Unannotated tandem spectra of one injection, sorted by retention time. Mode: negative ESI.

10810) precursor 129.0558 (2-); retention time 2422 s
[57.034, 272]
[59.013, 622]
[83.050, 153]
[85.066, 322]
[105.669, 44]
[111.045, 366]
[129.056, 999]
[132.797, 44]
[139.592, 42]
[142.483, 42]

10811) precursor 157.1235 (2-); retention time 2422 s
[59.013, 20]
[63.574, 17]
[75.008, 36]
[91.634, 18]
[97.066, 109]
[113.061, 28]
[113.097, 77]
[134.961, 18]
[139.077, 65]
[157.123, 999]

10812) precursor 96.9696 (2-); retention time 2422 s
[78.959, 999]
[96.970, 254]

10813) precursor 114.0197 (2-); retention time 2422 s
[52.019, 91]
[69.686, 81]
[72.009, 148]
[72.993, 156]
[95.359, 87]
[96.009, 999]
[100.012, 86]
[114.020, 514]
[128.235, 90]
[134.269, 91]

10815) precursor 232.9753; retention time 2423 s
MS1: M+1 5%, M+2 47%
[59.013, 999]
[188.986, 54]

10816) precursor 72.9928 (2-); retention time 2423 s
[54.437, 9]
[60.460, 11]
[67.965, 9]
[72.993, 999]
[76.175, 9]
[85.472, 9]

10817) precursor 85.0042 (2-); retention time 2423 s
[53.456, 19]
[57.993, 106]
[68.001, 20]
[77.646, 19]
[77.935, 20]
[83.391, 20]
[85.004, 999]
[88.364, 19]
[96.611, 19]
[102.810, 19]

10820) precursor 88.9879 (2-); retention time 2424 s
[59.013, 999]
[60.993, 522]
[62.039, 50]
[62.832, 54]
[63.662, 56]
[79.048, 52]
[82.629, 53]
[83.316, 50]
[83.892, 61]
[88.988, 377]

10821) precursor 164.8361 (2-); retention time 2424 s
[79.020, 9]
[86.700, 9]
[87.165, 9]
[91.634, 9]
[93.034, 11]
[107.786, 9]
[109.980, 10]
[121.066, 11]
[164.836, 999]
[171.617, 10]

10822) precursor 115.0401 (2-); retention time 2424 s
[59.013, 144]
[71.013, 152]
[71.050, 999]
[73.040, 30]
[75.008, 28]
[85.364, 28]
[91.632, 35]
[91.634, 32]
[97.030, 56]
[115.040, 644]

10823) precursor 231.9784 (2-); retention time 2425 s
[59.013, 999]
[187.989, 70]

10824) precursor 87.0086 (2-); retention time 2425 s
[60.001, 128]
[67.844, 140]
[81.630, 133]
[82.567, 131]
[85.052, 135]
[87.009, 999]
[89.474, 139]
[101.848, 153]
[103.547, 132]
[104.602, 175]

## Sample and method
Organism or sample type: Mus musculus
MS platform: Thermo Exactive Plus Orbitrap
Preparation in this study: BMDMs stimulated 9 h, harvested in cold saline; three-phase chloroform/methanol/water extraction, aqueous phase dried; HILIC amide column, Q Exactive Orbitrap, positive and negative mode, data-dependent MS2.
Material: bone marrow-derived macrophages
Method: HILIC, negative mode
Genotype: wild type
Time: 9 h
Treatment: cystine starvation
Project: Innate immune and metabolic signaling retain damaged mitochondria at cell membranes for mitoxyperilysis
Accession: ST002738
